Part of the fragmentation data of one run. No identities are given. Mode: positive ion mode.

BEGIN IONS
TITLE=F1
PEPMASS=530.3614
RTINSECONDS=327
530.363 999
103.076 397
133.085 264
267.912 197
323.143 191
203.130 189
131.082 184
300.294 180
527.326 180
228.114 178
265.262 175
319.161 171
527.804 169
165.070 167
515.258 165
350.227 158
423.671 158
452.774 152
292.077 145
325.254 143
405.198 143
323.252 141
485.258 141
269.140 139
371.235 130
482.130 124
325.181 119
241.155 117
291.144 117
377.205 117
391.124 117
479.235 115
282.109 108
441.270 106
451.282 106
474.149 106
END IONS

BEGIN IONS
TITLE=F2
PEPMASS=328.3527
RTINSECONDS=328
328.355 999
226.216 424
326.341 315
227.219 66
228.217 22
165.064 15
299.259 14
127.090 12
128.068 11
174.132 9
END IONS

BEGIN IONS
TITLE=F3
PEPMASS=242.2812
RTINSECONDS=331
242.283 999
228.094 92
110.059 81
END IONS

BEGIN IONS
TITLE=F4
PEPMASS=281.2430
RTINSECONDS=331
263.246 999
189.163 702
162.131 648
93.072 625
246.985 601
181.158 562
219.214 546
262.183 531
265.259 531
184.206 523
154.164 500
149.127 476
217.116 398
123.114 281
262.310 141
END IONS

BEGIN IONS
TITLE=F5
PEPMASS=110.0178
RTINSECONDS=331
99.011 999
110.018 934
98.961 423
87.002 326
END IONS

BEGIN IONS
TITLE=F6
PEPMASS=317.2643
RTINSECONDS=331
271.205 999
299.198 731
191.141 466
91.051 333
155.111 321
273.109 321
282.243 295
145.103 283
211.092 283
169.095 265
245.224 248
133.060 242
243.139 239
175.143 218
215.140 206
225.157 200
238.142 200
256.925 194
119.078 192
217.122 192
244.208 192
256.143 189
269.189 183
273.189 180
193.135 171
203.143 171
228.117 168
272.208 168
216.148 162
242.162 162
281.251 162
117.033 159
161.135 159
263.240 159
298.222 153
300.997 153
END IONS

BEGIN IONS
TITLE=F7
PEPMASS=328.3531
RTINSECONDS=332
328.355 999
326.340 621
285.278 115
267.267 77
252.130 65
186.129 63
192.079 57
196.036 53
251.267 52
313.178 49
250.255 48
293.211 48
270.136 43
253.100 19
END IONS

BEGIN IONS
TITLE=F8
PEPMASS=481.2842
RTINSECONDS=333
306.277 999
481.291 979
307.278 516
401.286 263
308.287 210
147.110 140
416.339 139
415.345 130
289.198 127
235.149 120
465.349 118
319.221 114
397.235 111
403.157 110
392.177 107
323.044 96
247.060 95
458.120 95
441.238 92
406.243 91
444.315 89
228.152 86
321.187 85
461.181 85
286.111 78
228.223 77
437.063 74
466.327 73
256.081 67
439.043 67
429.235 66
291.131 63
218.086 61
325.295 61
479.268 58
403.224 53
END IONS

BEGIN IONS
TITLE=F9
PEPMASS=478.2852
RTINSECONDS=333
306.275 999
307.286 160
324.292 73
478.284 73
87.041 71
442.291 58
119.088 57
447.272 57
131.068 53
131.088 50
250.256 50
353.938 48
129.065 47
305.153 47
430.135 47
250.214 47
197.127 45
441.294 45
440.196 45
133.084 44
284.213 44
459.264 44
460.296 44
103.077 43
397.290 43
245.075 39
437.142 39
276.996 34
109.061 34
438.832 34
334.262 33
438.275 33
475.296 32
367.260 30
439.174 30
421.286 29
END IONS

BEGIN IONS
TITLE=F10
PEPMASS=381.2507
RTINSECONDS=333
339.191 999
188.126 203
335.229 183
322.131 161
359.713 157
310.312 155
209.049 140
253.208 140
255.211 140
379.063 140
379.257 135
279.186 131
291.128 131
323.185 111
362.267 109
347.199 107
232.135 105
286.975 28
END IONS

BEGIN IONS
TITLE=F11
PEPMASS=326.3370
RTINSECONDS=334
326.342 999
324.249 325
233.128 23
127.145 21
264.872 17
173.993 16
157.988 16
299.201 14
215.095 14
307.178 14
303.852 12
END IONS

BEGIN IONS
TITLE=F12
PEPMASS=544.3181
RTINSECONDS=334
228.121 999
229.125 183
339.190 132
313.182 81
321.180 66
336.230 58
155.103 51
512.228 51
337.231 49
342.221 47
453.943 43
526.286 41
302.275 40
325.253 40
428.342 40
448.156 40
187.139 39
89.058 38
228.235 37
303.129 37
170.112 36
226.105 36
542.361 36
441.314 36
473.367 36
177.110 35
283.165 35
321.130 34
542.407 34
317.223 33
542.803 33
402.266 33
207.140 32
504.261 31
489.266 31
465.339 30
END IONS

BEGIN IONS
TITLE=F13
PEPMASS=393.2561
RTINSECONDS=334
393.258 999
375.384 217
324.254 199
283.034 195
181.903 170
299.202 160
331.184 158
340.019 155
291.180 154
351.168 142
335.217 140
356.187 134
355.184 130
347.121 112
352.278 112
308.222 104
370.200 100
377.195 100
379.295 100
383.130 98
265.060 90
377.168 78
348.321 26
END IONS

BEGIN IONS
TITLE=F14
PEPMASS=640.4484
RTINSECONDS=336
304.299 999
324.255 175
358.292 126
490.364 70
303.236 64
161.111 51
621.902 50
398.096 49
281.183 47
245.203 45
133.085 45
483.202 44
134.089 43
212.232 43
565.031 43
324.210 42
479.241 42
130.022 42
511.251 38
191.146 36
371.189 36
561.383 36
110.103 35
325.260 35
402.299 35
321.180 34
321.150 33
534.401 33
175.094 32
330.223 32
237.163 32
302.074 31
341.209 31
462.138 31
469.156 30
581.091 30
END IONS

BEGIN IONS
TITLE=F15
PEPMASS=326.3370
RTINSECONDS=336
326.339 999
324.251 42
241.263 28
267.913 25
235.200 23
286.851 22
197.091 16
224.196 16
97.097 16
307.223 12
324.696 7
END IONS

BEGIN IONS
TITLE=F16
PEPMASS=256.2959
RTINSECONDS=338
256.298 999
201.183 21
195.138 18
173.003 16
240.265 15
237.184 14
215.259 12
199.144 12
169.095 12
233.983 12
END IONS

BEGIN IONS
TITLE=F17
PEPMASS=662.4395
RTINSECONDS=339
662.441 999
660.363 114
190.127 64
244.869 63
399.182 61
516.757 58
133.085 56
228.117 55
660.462 54
370.180 53
328.229 52
184.043 51
199.130 51
125.130 49
457.258 49
262.090 48
622.123 47
450.147 46
104.057 45
660.496 44
272.827 42
148.101 41
192.030 41
199.093 41
339.212 39
437.180 38
453.120 38
285.186 34
446.155 34
370.379 33
400.083 32
584.459 32
448.352 32
316.136 31
323.114 31
345.038 30
END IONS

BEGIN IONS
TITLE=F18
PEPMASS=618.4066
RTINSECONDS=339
246.921 999
506.659 972
310.994 926
478.798 926
351.171 908
220.124 890
308.084 799
514.220 781
105.054 726
353.939 717
356.209 717
143.105 708
228.904 699
321.188 690
478.968 663
288.927 627
331.950 627
217.105 617
493.321 608
600.991 599
462.288 581
498.968 563
430.042 554
558.156 545
249.041 536
290.919 536
312.157 490
269.039 481
330.118 481
303.201 463
413.111 463
569.324 463
598.045 463
296.917 445
466.340 445
597.319 445
END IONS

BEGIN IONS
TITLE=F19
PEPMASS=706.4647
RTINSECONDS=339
706.470 999
401.244 113
131.018 97
399.170 96
163.041 94
449.387 90
89.059 83
701.394 79
315.188 77
305.301 74
191.035 71
397.219 70
282.157 68
199.167 66
333.143 66
555.927 66
704.114 66
335.212 65
530.350 65
663.361 63
579.962 63
341.217 59
702.718 58
702.449 57
359.230 56
669.307 56
117.081 52
401.199 51
371.939 49
331.215 48
87.044 47
503.296 47
193.013 43
542.213 43
514.337 42
382.252 41
END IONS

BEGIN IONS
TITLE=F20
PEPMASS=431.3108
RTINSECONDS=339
228.120 999
229.121 430
195.123 336
354.238 265
234.151 260
413.296 244
287.193 218
315.150 199
227.190 197
323.205 197
265.143 191
283.165 184
385.170 178
431.316 173
321.245 163
271.201 160
309.270 157
135.115 152
242.120 121
394.294 89
265.169 71
END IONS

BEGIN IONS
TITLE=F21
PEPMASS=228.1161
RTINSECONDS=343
228.118 999
97.105 136
170.066 95
201.127 86
128.954 81
187.108 81
202.122 74
186.929 65
226.102 53
END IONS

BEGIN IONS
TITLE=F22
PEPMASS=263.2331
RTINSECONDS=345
263.235 999
245.220 520
161.046 334
96.088 272
81.065 254
188.132 254
109.100 235
139.017 235
221.140 230
165.089 220
135.122 189
140.021 184
255.211 181
151.116 179
202.912 140
241.099 93
138.112 88
END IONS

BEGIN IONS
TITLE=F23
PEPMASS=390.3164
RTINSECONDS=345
263.233 999
355.284 461
245.224 397
239.133 279
252.108 193
178.165 176
254.992 160
351.033 160
263.258 149
317.248 134
356.279 123
355.246 117
338.276 110
257.210 107
175.146 105
98.982 91
229.142 91
227.200 89
246.225 89
264.236 87
133.100 79
259.185 79
338.155 78
268.233 76
161.153 53
138.132 49
END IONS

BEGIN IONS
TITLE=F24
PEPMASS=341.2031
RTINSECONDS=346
341.205 999
339.187 260
329.204 111
300.024 72
339.223 72
322.241 63
262.269 60
167.996 59
119.085 57
178.095 55
271.251 55
166.126 54
295.228 51
321.261 44
297.179 44
251.176 36
207.032 30
127.010 26
END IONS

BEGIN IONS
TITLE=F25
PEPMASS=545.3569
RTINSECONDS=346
228.122 999
177.115 163
229.124 157
543.360 142
207.122 117
289.234 115
526.299 110
513.125 109
437.078 107
89.056 102
411.097 99
242.159 98
199.170 92
472.354 90
245.189 89
506.164 88
277.150 87
115.109 84
148.047 83
401.222 83
325.214 81
417.117 81
369.160 80
500.359 80
520.321 79
427.083 78
87.082 75
528.704 75
133.086 74
339.250 73
103.072 71
359.199 70
423.157 70
247.121 63
325.105 61
445.275 59
END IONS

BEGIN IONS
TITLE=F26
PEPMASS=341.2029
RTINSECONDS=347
339.189 999
341.204 620
301.045 128
294.185 119
212.928 109
133.105 103
235.128 88
233.151 84
282.317 83
323.201 81
112.995 76
185.125 72
258.039 72
183.206 65
296.204 65
326.303 58
339.302 56
172.959 34
296.814 22
END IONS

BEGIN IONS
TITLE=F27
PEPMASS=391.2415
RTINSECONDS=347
391.244 999
320.291 879
264.256 104
263.233 94
373.657 86
355.294 80
253.115 66
212.201 62
311.232 60
311.265 59
228.123 57
253.197 57
369.136 57
233.066 55
339.194 53
304.874 49
339.241 47
182.943 44
182.899 43
321.286 42
347.185 41
319.216 34
214.101 33
149.021 31
345.022 27
END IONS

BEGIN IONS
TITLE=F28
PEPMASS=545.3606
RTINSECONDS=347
228.121 999
339.191 658
343.226 256
229.120 240
543.368 211
87.043 202
99.065 198
303.137 186
380.208 175
500.350 173
375.210 165
389.264 163
192.129 155
203.139 153
340.262 153
526.311 147
385.231 145
458.084 144
221.129 142
437.265 140
177.110 136
272.800 136
342.211 136
296.872 130
241.098 118
368.452 118
488.237 118
472.350 114
296.210 107
282.881 105
403.263 101
405.088 101
130.089 99
286.986 89
373.196 89
523.260 83
END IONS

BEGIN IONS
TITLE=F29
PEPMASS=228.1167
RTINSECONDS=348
113.964 999
187.168 761
205.960 628
144.964 552
END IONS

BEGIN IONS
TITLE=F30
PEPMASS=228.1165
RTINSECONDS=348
163.941 999
145.928 487
186.954 487
167.179 335
END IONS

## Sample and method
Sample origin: Homo sapiens
Acquired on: maXis
Preparation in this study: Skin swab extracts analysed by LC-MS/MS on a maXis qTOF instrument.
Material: skin swab extract
Study: skin swabs
Accession: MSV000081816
